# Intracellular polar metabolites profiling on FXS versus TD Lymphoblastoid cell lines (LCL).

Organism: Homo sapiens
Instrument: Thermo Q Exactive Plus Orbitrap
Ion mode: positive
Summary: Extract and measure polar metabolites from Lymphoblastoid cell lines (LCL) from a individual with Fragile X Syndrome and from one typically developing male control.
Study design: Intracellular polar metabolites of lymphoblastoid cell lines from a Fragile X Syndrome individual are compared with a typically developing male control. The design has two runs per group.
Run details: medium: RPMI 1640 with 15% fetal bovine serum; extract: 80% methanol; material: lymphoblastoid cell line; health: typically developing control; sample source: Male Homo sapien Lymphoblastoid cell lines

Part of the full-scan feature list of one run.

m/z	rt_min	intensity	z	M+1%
100.076	2.13	5.3e5	-	-
763.600	2.13	5.3e5	-	-
188.128	2.13	5.0e5	-	-
144.102	2.13	4.9e5	-	-
205.155	2.13	4.7e5	-	-
401.159	2.13	4.6e5	-	-
229.191	2.15	9.5e5	-	-
331.175	2.15	5.8e5	-	-
251.185	2.18	1.1e6	-	-
273.169	2.18	8.4e5	-	-
524.371	2.20	5.8e5	1	38
211.133	2.20	4.7e5	-	-
496.340	2.22	9.1e5	1	24
74.097	2.25	2.2e6	-	-
270.191	2.25	2.2e6	-	-
177.127	2.25	1.8e6	1	15
253.164	2.25	1.2e6	1	11
520.333	2.25	1.0e6	1	25
520.509	2.25	8.2e5	1	29
564.359	2.25	6.1e5	1	30
289.212	2.25	5.5e5	-	-
237.170	2.25	5.1e5	-	-
179.107	2.25	4.9e5	-	-
309.127	2.27	9.0e6	1	16
197.117	2.27	3.0e6	1	11
476.307	2.27	1.4e6	1	23
215.128	2.27	1.1e6	-	-
225.112	2.27	4.5e5	-	-
209.138	2.30	3.1e7	1	10
226.165	2.30	9.4e6	1	9
86.097	2.30	9.2e6	-	-
226.180	2.30	6.5e6	1	13
244.191	2.30	5.8e6	1	13
432.280	2.30	2.1e6	1	21
248.222	2.30	1.0e6	1	14
289.248	2.30	7.6e5	-	-
254.196	2.30	6.2e5	-	-
313.321	2.30	5.2e5	1	26
163.112	2.32	6.0e5	-	-
374.220	2.32	4.7e5	-	-
388.254	2.34	2.7e6	1	17
130.086	2.34	4.9e5	-	-
165.112	2.37	1.3e7	1	7
289.162	2.37	8.6e6	1	12
245.136	2.37	5.6e6	1	10
182.139	2.37	4.4e6	1	8
344.228	2.37	3.6e6	1	15
305.136	2.37	2.3e6	1	13
261.110	2.37	1.5e6	1	12
295.157	2.37	1.0e6	-	-
133.086	2.37	8.4e5	-	-
231.120	2.37	8.2e5	-	-
327.201	2.37	6.3e5	-	-
74.097	2.39	2.8e6	-	-
87.100	2.39	1.6e6	-	-
118.123	2.39	1.5e6	1	7
370.226	2.39	9.1e5	1	36
212.165	2.39	9.1e5	-	-
230.175	2.39	6.1e5	-	-
342.337	2.39	5.7e5	-	-
300.202	2.42	4.2e6	1	12
622.303	2.42	2.2e6	1	32
283.175	2.42	1.9e6	-	-
251.131	2.42	1.6e6	-	-
180.102	2.42	6.3e5	-	-
362.253	2.42	5.7e5	-	-
305.157	2.42	5.1e5	-	-
299.149	2.44	5.4e7	1	17
135.081	2.44	2.4e7	1	10
165.076	2.44	1.8e7	1	6
321.131	2.44	1.4e7	1	16
344.207	2.44	1.1e7	1	20
316.175	2.44	7.9e6	1	16
239.149	2.44	5.3e6	1	10
144.982	2.44	5.3e6	1	5
107.086	2.44	4.8e6	1	7
119.086	2.44	2.8e6	1	11
147.065	2.44	2.5e6	1	7
337.105	2.44	2.4e6	1	17
256.175	2.44	2.2e6	-	-
619.272	2.44	2.2e6	1	34
192.160	2.44	2.1e6	1	11
91.055	2.44	1.7e6	1	10
111.044	2.44	1.3e6	-	-
176.107	2.44	1.2e6	-	-
281.138	2.44	1.2e6	1	14
325.121	2.44	1.1e6	1	18
83.050	2.44	1.0e6	-	-
528.180	2.44	9.7e5	-	-
627.258	2.44	8.6e5	-	-
275.142	2.44	8.1e5	-	-
85.029	2.44	6.8e5	-	-
189.094	2.44	6.5e5	-	-
132.081	2.44	6.4e5	-	-
198.149	2.44	6.2e5	-	-
474.415	2.44	6.0e5	-	-
353.116	2.44	5.6e5	-	-
116.071	2.44	5.4e5	-	-
621.306	2.44	5.2e5	-	-
418.389	2.46	2.2e6	1	23
